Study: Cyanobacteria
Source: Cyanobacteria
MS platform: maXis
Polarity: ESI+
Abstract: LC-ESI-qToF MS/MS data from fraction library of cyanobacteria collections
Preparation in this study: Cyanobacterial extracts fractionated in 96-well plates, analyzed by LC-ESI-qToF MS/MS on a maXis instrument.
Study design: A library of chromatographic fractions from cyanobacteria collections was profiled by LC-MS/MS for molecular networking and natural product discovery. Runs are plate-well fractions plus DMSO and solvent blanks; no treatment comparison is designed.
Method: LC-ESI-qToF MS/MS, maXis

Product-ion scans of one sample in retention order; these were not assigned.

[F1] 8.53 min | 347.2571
# M/Z	I
183.130	5
235.123	5
244.949	8
282.277	7
302.897	5
305.263	6
306.220	7
307.277	6
340.692	7
345.103	6
345.148	4
345.192	5
345.241	7
345.273	6
347.256	100

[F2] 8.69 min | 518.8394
# M/Z	I
118.076	23
146.095	26
173.036	23
191.112	26
218.855	27
219.100	38
240.102	24
266.169	27
273.051	28
367.246	24
373.272	23
374.262	27
375.176	26
377.214	26
408.722	32
419.226	24
428.519	25
464.219	21
470.539	22
493.261	27
515.243	24
515.297	34
515.394	52
516.352	27
516.388	54
518.840	100

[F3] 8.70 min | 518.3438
# M/Z	I
141.004	16
163.058	22
199.121	22
207.079	14
211.062	15
221.997	14
265.176	16
291.129	16
293.934	13
311.994	13
375.164	14
386.971	16
398.666	14
415.052	13
432.943	20
453.179	13
475.179	14
477.210	20
501.775	21
515.386	47
516.292	17
516.395	42
518.344	100

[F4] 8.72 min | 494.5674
# M/Z	I
124.027	10
210.115	7
242.284	6
283.167	9
288.925	13
291.272	7
302.156	6
308.121	6
314.851	6
340.119	8
356.893	7
356.923	7
384.379	6
426.174	8
437.243	7
494.567	100

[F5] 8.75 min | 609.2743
# M/Z	I
294.128	10
304.683	8
336.944	10
337.101	8
346.198	8
364.216	8
421.237	8
422.235	12
435.210	12
436.214	13
449.222	8
466.820	8
477.226	15
477.271	12
478.241	11
515.265	7
535.236	21
537.122	7
550.259	23
550.330	9
551.259	35
552.232	8
552.278	12
553.263	9
567.299	8
592.458	11
605.336	8
609.273	100

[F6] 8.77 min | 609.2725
# M/Z	I
200.959	5
254.103	6
277.160	6
303.114	5
324.153	5
356.242	5
374.212	5
403.812	5
408.239	5
435.217	7
450.245	5
463.206	7
477.229	13
478.234	8
479.239	7
532.240	5
533.243	9
535.242	8
536.234	9
550.258	40
550.554	5
551.262	22
552.270	6
586.843	5
589.183	5
592.245	5
607.124	5
609.270	100

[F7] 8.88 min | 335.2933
# M/Z	I
95.095	7
133.983	4
149.130	5
183.004	4
251.868	5
271.091	5
295.194	4
308.901	4
314.212	5
317.271	5
331.207	5
333.161	4
333.240	5
333.272	5
335.293	100

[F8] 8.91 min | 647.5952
# M/Z	I
154.023	6
224.113	8
251.127	6
264.108	6
266.126	8
267.036	7
278.906	9
286.135	7
320.238	8
334.938	7
335.292	100
336.294	29
337.116	14
337.306	19
339.117	7
339.167	9
370.211	7
376.371	7
378.916	7
430.057	9
432.189	7
462.950	6
479.265	10
488.964	8
541.810	7
613.906	7
644.471	7
645.360	7

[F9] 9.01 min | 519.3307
# M/Z	I
175.066	29
218.982	28
248.911	28
249.150	42
251.127	30
268.016	35
317.179	28
330.216	42
366.007	30
388.247	34
389.287	35
405.261	31
425.828	32
450.171	34
450.818	27
454.149	28
460.692	43
513.789	30
517.216	27
517.350	40
519.324	100

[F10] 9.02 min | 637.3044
# M/Z	I
109.095	7
145.062	7
158.966	17
226.948	17
235.101	7
301.160	7
362.929	12
430.915	12
436.844	8
498.903	7
500.233	8
515.257	7
516.249	7
522.257	7
531.237	25
532.252	11
549.254	34
550.252	18
559.229	11
560.242	7
565.274	11
577.317	7
591.257	19
619.352	7
634.414	10
634.452	8
635.482	7
637.297	100

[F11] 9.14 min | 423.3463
# M/Z	I
112.020	6
131.084	6
133.911	6
147.081	6
159.115	6
166.967	7
178.099	7
180.078	5
191.175	6
209.132	6
216.931	6
220.934	9
230.162	6
232.933	6
233.046	7
237.153	6
282.113	7
288.919	7
292.131	12
308.132	8
309.202	7
322.879	5
330.180	7
356.913	8
405.317	5
420.290	6
421.127	7
423.344	100

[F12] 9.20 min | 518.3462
# M/Z	I
190.057	16
208.054	18
214.111	13
221.057	14
224.106	15
226.952	23
236.136	15
253.054	13
276.089	18
277.089	18
366.129	17
371.257	16
398.899	15
453.174	18
455.202	15
466.463	15
475.199	16
482.302	17
488.339	18
515.353	21
516.284	15
516.480	16
518.346	100

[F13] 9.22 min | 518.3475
# M/Z	I
109.064	37
128.951	38
166.068	39
226.949	60
276.083	35
287.908	35
313.013	40
330.313	42
332.189	41
379.315	44
379.908	40
385.243	54
413.264	36
442.075	40
450.108	50
482.131	39
489.474	45
515.352	71
518.344	100

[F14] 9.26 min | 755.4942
# M/Z	I
185.052	9
199.050	9
226.950	20
243.093	9
258.109	9
315.100	11
349.230	11
373.111	10
396.260	8
397.231	8
413.211	14
414.217	11
419.147	8
429.170	10
448.281	8
457.222	9
461.360	14
469.275	16
541.304	29
542.305	11
555.311	9
597.365	9
639.401	10
737.466	9
737.550	8
751.492	10
752.500	18
755.491	100

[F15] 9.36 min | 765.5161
# M/Z	I
111.079	10
158.962	10
166.066	7
217.192	7
235.211	8
236.070	8
259.128	8
288.920	12
315.105	8
421.241	7
424.894	15
492.889	8
495.291	10
496.856	10
498.357	9
509.310	13
511.283	20
512.304	9
522.642	8
526.361	7
561.437	8
582.488	8
588.522	9
693.422	22
694.420	13
702.353	8
732.473	9
765.510	100

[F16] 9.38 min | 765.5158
# M/Z	I
97.010	7
170.070	9
220.939	6
274.219	7
288.921	9
293.208	11
311.260	12
392.877	7
406.203	7
428.889	7
428.951	6
430.920	7
456.864	6
472.799	7
495.293	18
496.900	7
511.286	15
512.290	18
524.176	7
573.392	7
587.426	7
731.473	7
731.510	7
731.968	7
741.443	7
761.476	7
763.529	7
765.511	100

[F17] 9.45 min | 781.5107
# M/Z	I
226.953	3
301.092	2
315.097	3
317.093	2
372.235	3
375.271	2
386.189	2
429.167	2
453.217	4
454.209	2
495.296	6
496.301	3
525.275	4
527.276	2
527.376	2
554.331	2
567.312	4
581.324	2
595.350	2
649.388	2
652.353	2
695.432	3
707.435	44
708.436	19
709.441	6
740.909	2
763.497	3
781.508	100

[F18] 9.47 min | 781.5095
# M/Z	I
156.039	3
185.042	4
301.088	4
313.088	3
314.075	3
315.109	3
360.099	3
373.113	6
385.186	6
415.153	3
453.218	5
457.202	8
469.207	4
495.289	14
496.284	4
567.316	8
568.318	4
581.331	5
582.337	4
595.342	6
637.393	5
638.411	4
707.436	32
708.434	10
709.432	4
763.501	7
779.494	4
781.505	100

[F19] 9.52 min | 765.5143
# M/Z	I
145.106	8
174.090	10
220.939	9
226.947	20
235.214	9
253.111	7
283.981	7
328.161	8
337.105	11
342.347	9
419.756	7
421.221	10
422.234	9
483.033	8
492.892	8
493.269	7
495.294	12
496.301	12
511.285	20
523.602	12
538.803	8
560.904	8
664.943	9
665.434	9
718.388	8
751.410	8
761.954	8
765.514	100

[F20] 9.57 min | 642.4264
# M/Z	I
90.116	8
133.090	9
195.105	7
226.953	15
279.151	10
284.262	8
300.296	7
337.104	9
361.190	9
372.154	7
379.221	7
415.379	8
429.288	9
438.183	12
441.317	9
442.878	9
500.361	7
534.841	9
537.260	10
543.037	9
574.154	10
576.469	8
623.851	8
639.417	18
639.951	7
640.404	12
640.460	17
642.419	100

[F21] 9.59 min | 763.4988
# M/Z	I
107.086	6
113.061	7
144.093	6
149.132	6
184.074	6
203.129	8
226.972	7
243.082	6
291.195	7
292.199	7
296.128	6
311.248	7
332.099	6
347.232	6
364.201	7
412.840	6
430.920	6
495.298	7
496.291	9
509.272	22
511.273	13
601.452	9
624.315	6
628.853	6
641.488	7
728.499	6
761.459	6
763.499	100

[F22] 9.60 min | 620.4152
# M/Z	I
123.030	8
198.961	8
220.939	8
229.116	12
243.944	10
254.141	8
259.169	8
260.902	8
288.929	11
311.846	9
338.264	8
340.357	8
368.918	10
401.831	9
425.048	7
465.141	10
481.302	8
512.815	8
522.594	14
533.255	7
551.736	7
614.856	7
617.935	20
618.431	32
618.477	6
620.411	100

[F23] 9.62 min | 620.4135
# M/Z	I
111.111	7
161.135	10
166.068	16
188.112	10
216.923	12
226.951	18
292.129	8
334.684	10
362.927	8
380.263	7
417.339	7
442.161	8
448.035	8
473.290	7
482.873	11
485.097	9
498.887	7
522.597	9
551.682	8
562.236	8
585.019	7
617.414	6
617.927	11
618.388	6
618.440	9
620.416	100

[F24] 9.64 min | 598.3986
# M/Z	I
90.981	8
153.056	7
158.962	8
216.981	8
220.943	7
226.951	21
227.952	10
250.119	9
302.170	9
307.127	7
362.929	13
380.281	9
434.708	8
439.268	13
461.756	8
469.275	9
516.156	8
517.391	9
551.227	8
555.309	7
566.873	8
579.902	11
594.923	8
595.296	13
595.381	15
595.529	9
595.924	8
598.396	100

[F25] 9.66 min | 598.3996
# M/Z	I
142.062	9
153.063	10
166.101	8
178.966	7
199.121	9
226.958	7
239.159	7
254.135	9
255.116	7
265.166	8
289.189	12
291.156	9
294.148	7
314.314	7
333.184	7
339.880	6
346.783	7
349.174	6
363.255	8
430.909	7
468.326	9
558.554	8
587.392	7
587.904	12
595.499	7
596.386	11
596.428	11
598.395	100

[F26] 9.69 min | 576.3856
# M/Z	I
166.063	7
168.046	8
177.115	8
224.112	7
226.958	8
251.180	8
263.112	8
265.127	9
309.141	10
325.236	8
414.791	10
438.158	8
442.866	7
443.209	10
453.203	9
500.517	8
524.608	8
529.369	8
535.983	8
540.346	8
556.401	10
561.440	8
565.896	9
573.397	9
573.444	8
573.904	10
574.416	9
576.383	100

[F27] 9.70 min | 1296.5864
# M/Z	I
85.081	7
158.967	9
226.952	6
228.173	7
259.172	10
391.284	8
469.964	7
472.106	6
518.332	8
546.354	7
622.296	8
629.266	6
637.293	12
639.306	7
643.195	7
659.282	100
659.394	8
660.284	50
661.288	32
662.289	11
677.480	6
715.093	7
715.168	8
776.231	6
873.132	7
964.449	7
1040.647	9
1296.585	13

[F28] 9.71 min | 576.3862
# M/Z	I
141.165	6
161.109	6
166.042	5
226.951	8
246.071	8
254.142	5
266.207	5
289.115	6
298.166	6
306.885	5
306.916	8
314.744	6
339.069	5
358.770	5
365.127	6
390.143	6
421.269	6
443.888	8
458.315	5
541.336	6
561.450	6
565.898	6
573.340	7
573.433	8
573.886	6
573.921	6
574.403	7
576.386	100

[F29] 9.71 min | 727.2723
# M/Z	I
158.965	16
167.031	10
179.144	9
226.944	16
252.882	10
255.211	10
311.283	12
501.270	11
507.344	9
592.816	13
599.260	14
601.285	13
606.231	10
607.232	11
616.743	10
621.244	37
621.358	9
622.254	13
628.333	15
629.246	9
632.285	10
641.271	10
651.260	10
659.284	100
660.289	36
661.287	14
681.265	30
725.412	9

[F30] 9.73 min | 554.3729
# M/Z	I
130.900	8
205.125	8
284.820	8
323.251	9
352.914	7
371.238	8
413.249	7
420.888	6
486.903	8
506.901	8
540.514	7
546.304	7
550.623	6
551.368	22
551.632	9
551.881	6
552.037	5
552.288	7
552.393	11
552.550	7
552.831	8
554.369	100

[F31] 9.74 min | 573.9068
# M/Z	I
153.058	59
166.079	75
184.885	63
226.953	76
276.151	76
288.929	70
304.231	79
336.261	56
402.885	79
439.248	70
446.728	59
452.201	71
465.257	75
481.263	73
490.343	60
506.821	57
532.997	79
533.844	87
546.201	59
564.416	60
565.393	73
570.594	67
571.424	100

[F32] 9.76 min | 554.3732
# M/Z	I
131.071	5
144.081	6
177.115	5
188.095	5
194.059	5
199.132	6
200.948	5
254.294	5
298.159	5
299.174	6
319.235	5
358.281	5
393.378	5
417.738	5
417.825	4
418.875	5
426.256	4
538.341	4
539.505	6
543.882	5
548.884	5
551.360	19
551.446	5
551.820	5
551.888	7
552.289	5
552.420	5
554.371	100

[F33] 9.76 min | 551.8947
# M/Z	I
109.097	91
111.115	95
205.193	71
208.068	91
209.057	71
209.080	71
217.189	67
217.902	65
219.141	84
221.146	100
250.125	80
276.932	76
282.310	93
298.170	73
362.926	75
389.252	71
424.294	78
506.561	80
519.013	87
519.330	80
530.121	78
534.557	71
536.745	71
542.387	75
543.387	85
543.885	73
544.387	73
551.902	82

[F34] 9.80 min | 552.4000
# M/Z	I
124.023	66
129.988	93
133.090	67
139.073	88
140.091	74
140.995	78
189.106	76
210.123	85
224.107	66
226.949	69
235.135	85
243.177	85
262.122	67
264.985	93
309.135	60
346.876	64
417.736	66
465.244	66
543.392	100
543.878	79
545.457	85
549.378	62
550.622	45

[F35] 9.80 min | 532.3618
# M/Z	I
105.085	3
110.152	3
155.171	3
221.146	3
226.952	5
228.102	3
231.073	3
262.932	3
318.798	3
330.909	3
380.286	3
395.230	4
395.268	4
395.726	4
451.812	4
463.251	3
465.218	6
488.904	4
521.373	4
521.875	4
521.960	3
522.347	4
529.383	6
529.558	5
530.385	5
530.475	4
530.532	7
532.359	100

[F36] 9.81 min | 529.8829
# M/Z	I
167.181	66
168.899	70
226.952	100
227.081	64
235.129	59
289.187	66
329.255	71
353.293	56
380.278	56
385.387	61
395.230	46
464.352	51
465.219	94
491.181	53
502.270	64
521.365	74
522.372	71
527.203	41
527.379	37
529.877	77

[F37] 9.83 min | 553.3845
# M/Z	I
132.098	7
144.084	8
171.076	7
174.159	6
272.203	8
273.176	8
297.229	8
298.146	7
318.162	9
338.260	7
371.173	8
375.191	8
386.270	7
416.874	7
418.244	7
418.810	6
422.251	7
430.918	7
473.363	6
483.287	7
516.224	7
539.504	7
544.881	6
550.582	12
550.631	11
551.327	19
551.625	9
553.380	100

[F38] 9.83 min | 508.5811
# M/Z	I
124.973	6
133.084	7
168.046	6
239.147	6
256.293	6
268.108	6
270.308	6
281.822	6
284.293	6
286.283	10
306.894	6
318.790	7
371.145	8
371.174	8
373.724	8
376.294	6
439.322	6
451.778	7
481.250	6
490.140	7
491.362	7
492.559	7
505.325	9
506.570	7
508.580	100

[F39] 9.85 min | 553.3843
# M/Z	I
153.061	17
173.164	10
177.118	12
200.902	9
256.265	9
264.182	9
278.906	11
288.922	8
301.218	10
312.042	8
402.980	8
483.154	8
498.760	14
508.542	8
512.183	11
518.563	10
533.346	9
542.889	11
543.381	8
543.784	9
543.863	8
550.581	8
550.629	13
551.337	19
551.417	7
551.829	8
553.377	100

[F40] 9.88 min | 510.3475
# M/Z	I
48.992	3
105.066	3
144.076	3
188.100	3
214.157	3
242.909	3
258.173	3
284.335	3
305.147	3
306.898	5
313.273	4
373.206	4
397.238	3
430.901	3
442.865	3
499.385	4
499.857	4
500.600	3
502.896	3
507.384	5
507.795	7
507.849	3
508.304	6
508.368	3
508.426	4
508.579	100
508.847	4
510.342	85

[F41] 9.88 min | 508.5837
# M/Z	I
133.083	6
155.061	5
184.884	5
188.100	5
210.119	8
220.932	5
226.952	8
232.122	6
244.151	7
256.264	5
257.256	6
257.304	5
259.152	6
262.918	5
270.317	5
329.242	6
347.223	7
373.203	6
373.710	7
376.238	6
438.224	6
439.145	5
441.254	6
441.321	13
489.306	5
499.346	6
500.356	6
508.580	100

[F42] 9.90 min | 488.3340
# M/Z	I
117.092	6
133.082	5
177.115	5
188.101	5
215.053	5
226.947	5
232.125	4
235.088	5
281.948	5
301.170	4
351.192	5
351.218	6
352.697	4
352.887	7
361.251	4
422.249	5
422.867	4
439.855	5
477.344	5
477.847	5
485.290	8
485.363	9
485.781	6
486.037	8
486.340	12
486.371	4
486.511	4
488.331	100

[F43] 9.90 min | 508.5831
# M/Z	I
110.034	9
158.962	9
171.057	8
172.147	7
210.106	9
212.248	8
226.949	7
257.304	8
270.275	9
306.895	5
318.800	7
321.289	9
346.794	8
355.730	10
371.256	7
373.211	7
378.903	7
411.813	7
422.213	7
437.259	7
441.337	24
441.388	7
442.330	7
492.555	14
499.360	8
506.519	7
508.580	100

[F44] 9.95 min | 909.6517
# M/Z	I
151.073	6
158.964	9
226.958	27
227.959	5
228.953	5
242.938	5
294.935	6
300.287	5
308.890	5
320.851	5
360.881	6
362.932	7
430.917	11
432.901	5
474.350	5
498.909	5
509.584	5
573.044	5
585.445	5
635.885	5
702.864	9
711.772	6
732.727	6
770.859	7
771.869	6
905.699	5
906.587	6
909.650	100

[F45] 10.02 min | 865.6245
# M/Z	I
165.069	8
178.129	9
181.963	7
185.048	7
226.952	10
227.051	7
286.974	7
335.054	8
385.230	7
386.857	8
398.232	8
401.041	9
430.965	8
446.228	7
471.135	7
511.253	9
655.280	12
711.352	11
795.386	11
796.401	9
796.553	12
797.547	7
817.671	9
845.447	7
851.463	11
863.429	7
863.602	8
865.621	100

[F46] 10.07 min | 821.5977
# M/Z	I
130.993	7
158.962	7
185.121	6
209.043	6
226.954	7
231.157	6
255.976	6
337.222	6
342.977	6
385.230	6
390.266	6
392.246	5
430.906	14
442.892	7
470.786	6
481.888	5
494.406	6
524.404	6
526.846	5
527.284	6
530.859	6
595.802	6
597.547	6
636.393	6
718.730	6
770.858	6
819.482	6
821.596	100

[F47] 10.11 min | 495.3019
# M/Z	I
158.967	3
220.930	2
226.953	13
227.039	2
242.282	3
257.244	3
268.078	2
270.324	5
274.799	2
295.310	3
308.967	2
311.821	2
388.839	2
398.720	2
414.268	4
420.852	3
426.900	2
437.238	2
442.230	2
481.000	3
485.989	2
492.535	2
493.087	3
493.180	3
493.331	2
493.573	2
493.790	3
495.301	100

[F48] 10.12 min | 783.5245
# M/Z	I
185.041	11
201.037	11
226.956	9
313.267	8
371.175	10
373.101	17
393.296	34
394.296	19
413.216	12
413.263	9
414.270	15
489.397	9
497.304	18
498.302	14
499.310	8
569.326	22
570.324	15
583.344	8
612.388	8
625.380	26
639.412	18
709.439	14
737.476	9
765.514	7
779.552	21
780.522	8
781.530	11
783.518	100

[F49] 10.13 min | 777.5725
# M/Z	I
158.964	14
195.072	10
214.161	10
218.973	10
227.051	9
305.180	9
308.907	11
313.274	13
315.108	10
330.743	12
362.933	10
386.238	11
413.206	9
413.276	16
430.909	19
441.815	11
485.660	10
495.304	10
509.314	16
510.280	13
522.218	11
602.474	10
689.630	10
709.439	14
774.424	10
775.361	10
775.871	9
777.562	100

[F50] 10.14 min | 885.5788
# M/Z	I
226.951	8
308.897	5
342.313	5
393.133	5
399.202	5
406.303	5
411.466	8
413.267	46
413.321	6
414.260	7
415.263	10
436.232	5
454.306	6
494.562	16
495.180	7
495.299	100
495.571	14
495.889	5
496.303	30
496.573	8
497.311	7
522.600	6
524.603	6
547.546	6
767.534	5
847.519	7
883.414	5
885.570	9

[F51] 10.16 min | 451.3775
# M/Z	I
105.972	7
189.213	4
191.109	8
222.233	5
223.098	5
231.108	8
242.975	5
251.095	6
268.860	7
313.186	5
315.098	6
317.147	5
317.895	6
382.434	5
387.369	5
389.267	4
392.155	6
392.253	5
400.722	4
403.272	8
413.268	33
419.743	5
448.298	6
449.201	6
451.375	100
